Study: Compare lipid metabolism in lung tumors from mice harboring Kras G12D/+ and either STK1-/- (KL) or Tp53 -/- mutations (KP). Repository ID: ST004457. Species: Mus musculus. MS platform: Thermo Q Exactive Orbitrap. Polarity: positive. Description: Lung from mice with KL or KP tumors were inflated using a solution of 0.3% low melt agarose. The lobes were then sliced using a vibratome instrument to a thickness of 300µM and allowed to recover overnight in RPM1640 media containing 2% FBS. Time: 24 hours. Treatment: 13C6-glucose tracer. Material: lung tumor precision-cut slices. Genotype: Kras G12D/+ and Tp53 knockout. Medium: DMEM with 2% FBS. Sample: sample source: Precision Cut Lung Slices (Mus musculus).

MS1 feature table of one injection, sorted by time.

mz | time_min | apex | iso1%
648.594 | 14.58 | 1.2e7 | 49
632.635 | 14.58 | 6.1e6 | -
662.685 | 14.58 | 1.3e6 | -
847.744 | 14.58 | 1.0e6 | -
658.671 | 14.58 | 9.7e5 | 64
672.626 | 14.59 | 5.6e6 | 52
861.730 | 14.59 | 2.5e6 | -
852.745 | 14.59 | 2.3e6 | 65
860.770 | 14.59 | 2.3e6 | 66
716.619 | 14.59 | 1.4e6 | 54
878.665 | 14.59 | 1.3e6 | -
1300.282 | 14.59 | 1.1e6 | 109
828.648 | 14.60 | 6.6e6 | -
916.739 | 14.60 | 6.0e6 | 65
720.665 | 14.60 | 4.6e6 | 62
656.664 | 14.60 | 2.2e6 | 40
944.711 | 14.60 | 2.0e6 | -
1010.912 | 14.60 | 2.0e6 | -
1532.399 | 14.60 | 1.0e6 | 97
709.693 | 14.60 | 9.9e5 | -
1498.411 | 14.60 | 9.6e5 | -
629.551 | 14.61 | 7.9e6 | -
1500.412 | 14.61 | 1.4e6 | -
658.611 | 14.62 | 2.2e6 | 53
855.668 | 14.62 | 1.8e6 | 35
852.855 | 14.62 | 1.6e6 | -
1286.267 | 14.62 | 9.9e5 | 82
855.776 | 14.62 | 9.5e5 | -
897.709 | 14.63 | 5.7e6 | 69
630.554 | 14.63 | 3.9e6 | -
855.732 | 14.64 | 6.3e6 | 50
847.839 | 14.64 | 5.2e6 | 61
655.566 | 14.64 | 3.4e6 | 60
874.777 | 14.64 | 1.8e6 | -
651.533 | 14.64 | 1.7e6 | -
862.734 | 14.64 | 1.3e6 | -
621.629 | 14.64 | 1.2e6 | -
759.573 | 14.64 | 1.2e6 | -
1685.537 | 14.64 | 1.2e6 | -
677.548 | 14.64 | 1.1e6 | 48
875.781 | 14.65 | 7.6e6 | -
844.828 | 14.65 | 3.2e6 | -
931.773 | 14.65 | 2.4e6 | -
834.795 | 14.66 | 1.1e7 | -
666.603 | 14.66 | 5.7e6 | -
882.760 | 14.66 | 4.7e6 | -
549.488 | 14.66 | 1.5e6 | 49
846.835 | 14.67 | 3.4e6 | -
851.852 | 14.67 | 3.3e6 | -
552.498 | 14.67 | 2.4e6 | -
830.781 | 14.68 | 5.4e6 | -
872.771 | 14.68 | 5.1e6 | -
828.713 | 14.68 | 1.2e6 | -
832.789 | 14.69 | 7.6e6 | -
829.778 | 14.69 | 6.1e6 | -
956.776 | 14.69 | 1.5e6 | -
826.635 | 14.69 | 1.1e6 | -
841.818 | 14.70 | 6.0e6 | -
667.607 | 14.70 | 2.7e6 | 34
634.576 | 14.70 | 1.4e6 | -
873.706 | 14.70 | 7.7e6 | -
976.834 | 14.70 | 7.4e6 | 84
921.712 | 14.70 | 6.1e6 | 36
840.815 | 14.70 | 5.6e6 | -
843.825 | 14.70 | 4.3e6 | -
853.859 | 14.70 | 2.3e6 | 46
925.728 | 14.70 | 1.9e6 | 47
706.538 | 14.70 | 1.8e6 | -
883.763 | 14.70 | 1.5e6 | -
928.775 | 14.70 | 1.4e6 | -
580.529 | 14.70 | 9.8e5 | 47
738.583 | 14.70 | 9.4e5 | -
828.775 | 14.71 | 8.3e6 | -
622.577 | 14.71 | 2.1e6 | 51
1398.952 | 14.71 | 1.5e6 | -
703.575 | 14.71 | 1.5e6 | -
885.813 | 14.71 | 1.4e6 | -
831.785 | 14.72 | 9.8e6 | -
663.648 | 14.72 | 8.6e6 | 27
845.832 | 14.72 | 4.9e6 | -
842.822 | 14.72 | 3.6e6 | -
946.786 | 14.72 | 2.6e6 | -
1414.976 | 14.72 | 2.5e6 | 99
554.514 | 14.72 | 2.3e6 | -
573.488 | 14.72 | 1.9e6 | -
832.680 | 14.72 | 1.3e6 | 64
938.818 | 14.72 | 1.3e6 | -
553.501 | 14.72 | 1.1e6 | -
927.739 | 14.72 | 1.0e6 | 90
879.725 | 14.72 | 9.7e5 | 63
920.710 | 14.73 | 1.0e7 | -
922.786 | 14.73 | 1.0e7 | 60
896.709 | 14.73 | 6.2e6 | -
874.709 | 14.73 | 3.6e6 | 73
949.796 | 14.73 | 2.9e6 | -
758.570 | 14.73 | 2.4e6 | -
955.773 | 14.73 | 1.9e6 | -
924.724 | 14.73 | 1.7e6 | -
932.777 | 14.73 | 1.6e6 | -
906.741 | 14.73 | 1.5e6 | -
1032.895 | 14.73 | 1.2e6 | -
786.637 | 14.73 | 1.2e6 | 64
551.504 | 14.74 | 1.7e6 | -
1684.534 | 14.74 | 1.3e6 | -
1736.574 | 14.74 | 9.7e5 | -
1420.934 | 14.74 | 9.3e5 | -
674.609 | 14.75 | 2.1e6 | 58
1397.949 | 14.76 | 2.3e6 | -
816.649 | 14.76 | 1.7e6 | 60
942.745 | 14.77 | 3.1e6 | -
939.821 | 14.77 | 1.0e6 | -
653.548 | 14.78 | 1.8e6 | 47
941.742 | 14.79 | 9.1e6 | -
919.847 | 14.80 | 2.5e6 | 71
908.767 | 14.80 | 9.7e5 | -
631.566 | 14.81 | 1.1e7 | 58
913.826 | 14.81 | 9.9e6 | -
912.823 | 14.81 | 7.7e6 | -
890.724 | 14.81 | 7.4e6 | 58
901.729 | 14.81 | 6.7e6 | 61
1000.833 | 14.81 | 4.8e6 | -
589.556 | 14.81 | 3.5e6 | 47
917.841 | 14.81 | 1.8e6 | -
613.555 | 14.81 | 1.4e6 | 46
704.579 | 14.81 | 1.0e6 | -
624.593 | 14.82 | 1.1e7 | 42
905.798 | 14.82 | 7.1e6 | -
607.566 | 14.82 | 4.6e6 | 44
924.864 | 14.84 | 1.6e6 | -
1760.572 | 14.84 | 1.2e6 | -
828.684 | 14.84 | 2.6e6 | -
660.666 | 14.84 | 2.2e6 | 49
685.599 | 14.84 | 9.9e5 | -
903.793 | 14.85 | 3.0e6 | -
626.599 | 14.85 | 1.2e6 | -
680.582 | 14.85 | 9.4e5 | -
905.757 | 14.86 | 1.1e7 | 66
822.720 | 14.86 | 8.0e6 | 51
862.711 | 14.86 | 6.6e6 | 53
828.738 | 14.86 | 5.1e6 | 42
906.806 | 14.86 | 4.5e6 | -
850.763 | 14.86 | 4.1e6 | 59
941.802 | 14.86 | 1.3e6 | -
918.844 | 14.86 | 1.3e6 | -
683.592 | 14.86 | 1.1e6 | -
736.577 | 14.86 | 1.0e6 | -
907.808 | 14.87 | 9.9e6 | 86
914.832 | 14.87 | 4.4e6 | 88
921.853 | 14.87 | 2.6e6 | 60
980.278 | 14.87 | 2.0e6 | -
917.699 | 14.87 | 1.4e6 | -
1784.568 | 14.87 | 1.3e6 | -
868.731 | 14.88 | 7.8e6 | 37
921.732 | 14.88 | 2.6e6 | 69
894.747 | 14.88 | 2.3e6 | -
925.867 | 14.88 | 2.1e6 | -
858.695 | 14.88 | 1.9e6 | -
853.772 | 14.88 | 1.4e6 | 77
1759.565 | 14.88 | 1.0e6 | -
569.550 | 14.88 | 1.0e6 | -
586.577 | 14.88 | 9.3e5 | -
981.279 | 14.89 | 2.0e6 | 88
804.684 | 14.89 | 1.8e6 | 52
551.540 | 14.89 | 1.3e6 | 40
929.792 | 14.89 | 1.1e6 | -
801.684 | 14.90 | 1.7e6 | 49
693.622 | 14.90 | 1.5e6 | -
716.619 | 14.90 | 1.1e6 | -
859.697 | 14.91 | 1.1e6 | 44
829.689 | 14.91 | 1.5e6 | -
942.825 | 14.91 | 1.2e6 | 66
1783.561 | 14.92 | 1.2e6 | -
904.814 | 14.93 | 4.3e6 | -
695.629 | 14.93 | 1.3e6 | -
688.660 | 14.94 | 1.2e6 | -
1423.965 | 14.95 | 7.6e6 | 83
692.619 | 14.95 | 3.7e6 | -
907.764 | 14.95 | 2.1e6 | -
657.582 | 14.95 | 1.7e6 | 63
599.503 | 14.96 | 6.6e6 | -
573.488 | 14.96 | 5.6e6 | 35
860.677 | 14.96 | 9.6e5 | -
1440.991 | 14.97 | 9.7e6 | 79
1445.947 | 14.97 | 2.6e6 | 91
674.608 | 14.97 | 2.2e6 | 59
930.812 | 14.97 | 1.6e6 | 65
638.644 | 14.98 | 1.2e7 | 44
831.731 | 14.98 | 3.5e6 | 64
830.700 | 14.98 | 3.4e6 | 55
1426.974 | 14.98 | 1.2e6 | 35
650.609 | 14.98 | 2.1e6 | 50
798.667 | 14.98 | 1.7e6 | -
897.715 | 14.98 | 9.6e5 | -
547.472 | 14.99 | 9.2e5 | -
810.782 | 15.00 | 1.0e6 | -
795.717 | 15.01 | 2.3e6 | -
797.663 | 15.01 | 2.2e6 | -
682.671 | 15.01 | 2.1e6 | 44
1016.771 | 15.01 | 1.3e6 | 85
633.582 | 15.01 | 1.0e6 | -
